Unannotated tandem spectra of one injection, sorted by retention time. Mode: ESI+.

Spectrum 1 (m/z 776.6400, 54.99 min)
{"masses": [184.028, 392.302, 635.629, 385.273, 185.029, 758.579, 591.587, 390.261, 186.008, 652.642, 577.563, 387.310, 634.626, 733.582, 633.635],
 "heights": [100, 81, 52, 29, 24, 15, 13, 13, 9, 9, 6, 5, 5, 4, 4]}

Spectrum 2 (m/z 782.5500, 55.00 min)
{"masses": [723.522, 392.300, 641.634, 420.333, 184.031, 391.328, 764.634, 599.553, 602.656, 363.279, 421.315, 393.310, 620.634, 390.292, 627.550, 422.347],
 "heights": [100, 69, 52, 50, 46, 27, 20, 16, 15, 12, 6, 6, 6, 5, 4, 3]}

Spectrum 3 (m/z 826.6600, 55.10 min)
{"masses": [685.649, 627.573, 184.026, 767.556, 684.687, 808.697, 683.752, 185.009],
 "heights": [100, 81, 45, 6, 5, 3, 3, 3]}

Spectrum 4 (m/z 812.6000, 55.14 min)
{"masses": [627.547, 184.006, 753.553, 752.577, 756.483, 650.664, 671.574, 605.578],
 "heights": [100, 33, 16, 11, 7, 7, 4, 3]}

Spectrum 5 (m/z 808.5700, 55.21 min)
{"masses": [392.257, 417.309, 667.615, 184.003, 749.530, 628.616, 790.600, 446.301, 646.601, 421.298, 625.589, 420.285, 422.297, 294.263],
 "heights": [100, 50, 42, 33, 32, 23, 20, 13, 11, 6, 5, 4, 3, 3]}

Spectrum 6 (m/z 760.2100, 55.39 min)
{"masses": [184.042, 505.109, 281.013, 431.095, 283.003, 504.126, 282.014, 503.096, 429.076, 430.059],
 "heights": [100, 24, 19, 11, 10, 10, 9, 9, 7, 5]}

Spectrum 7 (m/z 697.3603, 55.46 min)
{"masses": [323.270, 680.144, 339.966, 641.547, 305.272, 678.567, 311.242, 573.576],
 "heights": [100, 96, 24, 15, 15, 5, 4, 3]}

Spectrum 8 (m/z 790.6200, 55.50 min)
{"masses": [184.017, 605.566, 185.010, 649.539, 606.305, 185.994],
 "heights": [100, 100, 12, 10, 4, 3]}

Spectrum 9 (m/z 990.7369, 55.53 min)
{"masses": [972.825, 973.754, 666.777, 810.792, 648.932, 854.755, 829.593, 380.169, 932.742, 496.344, 415.344, 691.769, 838.920, 689.628, 899.396, 605.646, 844.830, 629.731, 697.419, 643.375, 631.545, 934.869, 780.368, 606.709, 837.754, 669.770, 619.844, 802.748, 828.697, 785.730, 611.845, 887.918, 752.386, 384.362, 937.824, 706.459],
 "heights": [100, 42, 22, 19, 17, 17, 14, 13, 10, 10, 10, 10, 9, 9, 9, 9, 9, 8, 8, 8, 8, 8, 7, 7, 7, 7, 6, 6, 6, 5, 5, 5, 5, 5, 5, 5]}

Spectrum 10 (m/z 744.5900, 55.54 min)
{"masses": [184.017, 603.557, 406.273, 392.272, 726.592, 378.242, 504.339, 420.304, 339.247, 364.246, 353.274, 367.322],
 "heights": [100, 85, 20, 12, 8, 8, 7, 6, 5, 4, 3, 3]}

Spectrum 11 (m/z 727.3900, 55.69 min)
{"masses": [710.421, 351.324, 668.505, 364.334, 353.341, 365.221, 709.405, 352.341, 586.574, 333.363, 342.061, 363.322, 339.933, 334.333, 390.327, 340.989, 667.582, 366.252, 671.628, 629.584, 391.315, 683.567, 670.706, 684.618, 653.682, 338.331, 367.289],
 "heights": [100, 85, 68, 61, 59, 46, 44, 42, 26, 20, 17, 17, 12, 10, 9, 7, 7, 7, 6, 6, 5, 5, 4, 4, 4, 3, 3]}

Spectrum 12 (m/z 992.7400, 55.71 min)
{"masses": [974.936, 975.815, 856.475, 432.347, 663.739, 635.912, 907.806, 604.591, 390.242, 960.879, 905.831, 691.793, 386.240, 880.546, 668.720, 927.546, 809.716, 839.657, 891.903, 476.475, 933.780, 358.324, 830.971, 297.191, 399.347, 952.801, 650.836, 910.807, 904.478, 925.273, 857.561, 431.375, 656.213, 932.852, 647.728, 879.337],
 "heights": [100, 52, 38, 23, 20, 20, 19, 19, 17, 15, 15, 14, 14, 13, 13, 13, 12, 12, 11, 11, 10, 10, 10, 10, 10, 10, 10, 10, 9, 9, 9, 8, 8, 8, 8, 8]}

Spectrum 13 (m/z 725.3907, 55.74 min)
{"masses": [351.297, 708.359, 364.214, 333.305, 339.975, 365.227, 707.697, 666.522, 362.231, 361.241, 669.453, 681.558],
 "heights": [100, 56, 26, 25, 20, 17, 16, 11, 7, 6, 4, 3]}

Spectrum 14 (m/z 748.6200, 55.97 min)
{"masses": [184.035, 607.612, 364.252, 385.263, 185.031, 730.570],
 "heights": [100, 22, 22, 8, 5, 5]}

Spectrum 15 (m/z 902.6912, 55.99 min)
{"masses": [184.015, 603.574, 885.777, 592.573, 884.846],
 "heights": [100, 18, 7, 6, 4]}

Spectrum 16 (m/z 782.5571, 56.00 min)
{"masses": [723.535, 184.026, 420.339, 392.302, 641.611, 599.528, 391.320, 602.632, 764.643, 363.280, 393.302, 620.621, 627.566, 390.309],
 "heights": [100, 36, 23, 23, 20, 17, 8, 8, 7, 5, 4, 3, 3, 3]}

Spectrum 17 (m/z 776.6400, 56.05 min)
{"masses": [392.266, 183.999, 385.259, 591.578, 635.579, 758.554, 185.001, 390.249, 577.534, 733.573, 387.279, 652.617, 186.007, 776.634],
 "heights": [100, 63, 35, 31, 20, 17, 17, 16, 13, 7, 7, 6, 6, 4]}

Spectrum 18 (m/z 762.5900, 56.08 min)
{"masses": [184.021, 185.021, 577.531, 185.993],
 "heights": [100, 18, 14, 7]}

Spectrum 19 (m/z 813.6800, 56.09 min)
{"masses": [184.029, 628.565, 795.710, 753.634, 754.633, 627.565],
 "heights": [100, 37, 25, 20, 11, 3]}

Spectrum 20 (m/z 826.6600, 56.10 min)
{"masses": [627.571, 184.024, 685.640, 767.548, 641.570, 684.648, 184.939],
 "heights": [100, 72, 53, 6, 4, 4, 3]}

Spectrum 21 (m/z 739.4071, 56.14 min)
{"masses": [365.310, 722.411, 347.321, 339.924, 721.787, 603.556, 265.227, 378.216, 475.316, 379.286, 598.578, 303.243, 401.179],
 "heights": [100, 38, 26, 17, 15, 12, 9, 6, 5, 5, 4, 4, 3]}

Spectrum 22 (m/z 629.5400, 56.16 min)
{"masses": [341.277, 342.284, 264.241, 343.290, 345.260, 265.254, 271.203, 611.645, 612.602, 289.210, 267.248, 266.229, 555.632, 600.753],
 "heights": [100, 43, 42, 27, 24, 13, 10, 9, 8, 7, 6, 4, 3, 3]}

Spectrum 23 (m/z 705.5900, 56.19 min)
{"masses": [184.018, 579.436, 687.592, 184.951, 392.258, 393.326, 564.556],
 "heights": [100, 12, 11, 8, 5, 5, 4]}

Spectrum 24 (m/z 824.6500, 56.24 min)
{"masses": [683.614, 183.997, 765.599, 764.606, 824.655, 551.535, 625.623, 639.602],
 "heights": [100, 23, 14, 7, 6, 5, 4, 4]}

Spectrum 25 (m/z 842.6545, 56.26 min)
{"masses": [184.005, 657.593, 783.599, 680.665, 505.217, 459.214, 825.597, 784.660, 824.742, 184.928, 727.574, 762.501, 782.594],
 "heights": [100, 27, 17, 13, 12, 9, 8, 7, 7, 6, 4, 4, 3]}

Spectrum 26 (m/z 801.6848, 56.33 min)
{"masses": [184.033, 784.728, 184.988, 661.638, 759.587, 603.571, 640.665, 617.584],
 "heights": [100, 17, 14, 11, 9, 8, 4, 3]}

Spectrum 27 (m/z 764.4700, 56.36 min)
{"masses": [184.014, 408.404, 390.401, 623.533, 407.405, 747.506, 185.010, 321.993, 186.029, 389.408, 746.855, 640.615, 378.246, 579.560, 387.300, 323.021, 705.536],
 "heights": [100, 88, 37, 33, 32, 29, 28, 20, 14, 13, 13, 12, 9, 8, 5, 5, 3]}

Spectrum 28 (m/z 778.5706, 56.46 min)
{"masses": [392.268, 387.261, 637.571, 760.592, 390.259, 743.624, 654.631, 393.281, 418.313],
 "heights": [100, 41, 19, 18, 7, 7, 6, 5, 5]}

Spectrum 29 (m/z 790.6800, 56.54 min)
{"masses": [184.003, 605.569, 184.983, 649.534, 772.683],
 "heights": [100, 61, 15, 7, 6]}

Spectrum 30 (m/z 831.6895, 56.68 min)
{"masses": [184.013, 813.711, 669.706, 184.910, 705.608],
 "heights": [100, 35, 17, 6, 3]}

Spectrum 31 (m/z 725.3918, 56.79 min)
{"masses": [351.320, 708.393, 364.251, 365.243, 707.750, 333.330, 666.515, 339.973, 669.622, 361.257, 362.314],
 "heights": [100, 49, 36, 31, 31, 25, 23, 18, 16, 10, 10]}

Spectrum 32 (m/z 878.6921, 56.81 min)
{"masses": [184.019, 737.669, 579.571, 577.523, 605.680, 592.558, 184.948],
 "heights": [100, 11, 8, 7, 5, 5, 4]}

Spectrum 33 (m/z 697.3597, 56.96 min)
{"masses": [680.191, 323.268, 339.949, 411.373, 305.274, 641.383, 678.644, 573.556, 633.654, 311.266, 599.635, 632.706],
 "heights": [100, 93, 26, 19, 15, 13, 7, 6, 6, 5, 4, 3]}

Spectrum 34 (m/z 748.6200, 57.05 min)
{"masses": [184.005, 364.224, 607.566, 385.257, 184.953, 730.492],
 "heights": [100, 24, 12, 9, 8, 5]}

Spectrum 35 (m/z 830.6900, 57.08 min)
{"masses": [184.029, 812.751, 184.991, 668.717, 787.651, 771.503, 689.645, 186.048, 788.628, 650.717, 772.497],
 "heights": [100, 30, 16, 16, 15, 12, 10, 5, 5, 4, 3]}

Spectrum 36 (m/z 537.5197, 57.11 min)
{"masses": [281.198, 520.055, 225.168, 297.231, 263.204, 155.071, 504.059, 169.111, 141.073, 127.045, 239.174, 183.095, 282.072, 113.039, 521.041, 99.047, 123.086, 518.564, 242.293, 309.305, 137.056, 257.248, 151.074, 313.308, 299.342, 270.261],
 "heights": [100, 74, 36, 30, 26, 23, 22, 16, 15, 13, 12, 11, 9, 9, 8, 7, 6, 6, 5, 5, 5, 4, 4, 4, 3, 3]}

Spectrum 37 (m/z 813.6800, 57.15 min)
{"masses": [632.640, 633.651, 184.012, 631.665, 650.643, 651.651, 628.555, 649.658, 795.701, 630.668, 634.675, 635.645, 620.653, 648.682, 621.663, 265.191, 619.679, 753.677, 754.589, 627.537],
 "heights": [100, 81, 78, 45, 45, 37, 30, 20, 19, 14, 11, 8, 6, 5, 4, 4, 3, 3, 3, 3]}

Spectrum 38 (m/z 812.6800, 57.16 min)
{"masses": [632.627, 631.678, 649.655, 650.629, 630.678, 633.636, 634.650, 648.677, 619.646, 620.668, 627.571, 183.997, 264.201, 265.212],
 "heights": [100, 98, 45, 44, 24, 12, 10, 10, 6, 5, 5, 4, 4, 3]}

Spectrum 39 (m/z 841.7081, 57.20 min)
{"masses": [184.016, 823.738, 656.604, 339.972, 717.715],
 "heights": [100, 29, 11, 6, 4]}

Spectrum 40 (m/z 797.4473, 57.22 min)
{"masses": [780.451, 423.385, 184.000, 737.533, 459.232, 738.546, 779.793, 656.600, 617.692, 184.956, 616.663, 634.726, 522.472, 663.529],
 "heights": [100, 71, 59, 35, 24, 23, 20, 17, 7, 6, 6, 3, 3, 3]}

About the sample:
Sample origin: Homo sapiens
MS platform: LTQ Orbitrap Velos
Preparation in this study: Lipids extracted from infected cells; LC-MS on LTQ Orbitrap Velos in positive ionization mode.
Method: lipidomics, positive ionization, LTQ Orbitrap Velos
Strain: 2B4
Time: 0 h post-infection
Treatment: mock infection
Material: cells
Dose: MOI 5
Data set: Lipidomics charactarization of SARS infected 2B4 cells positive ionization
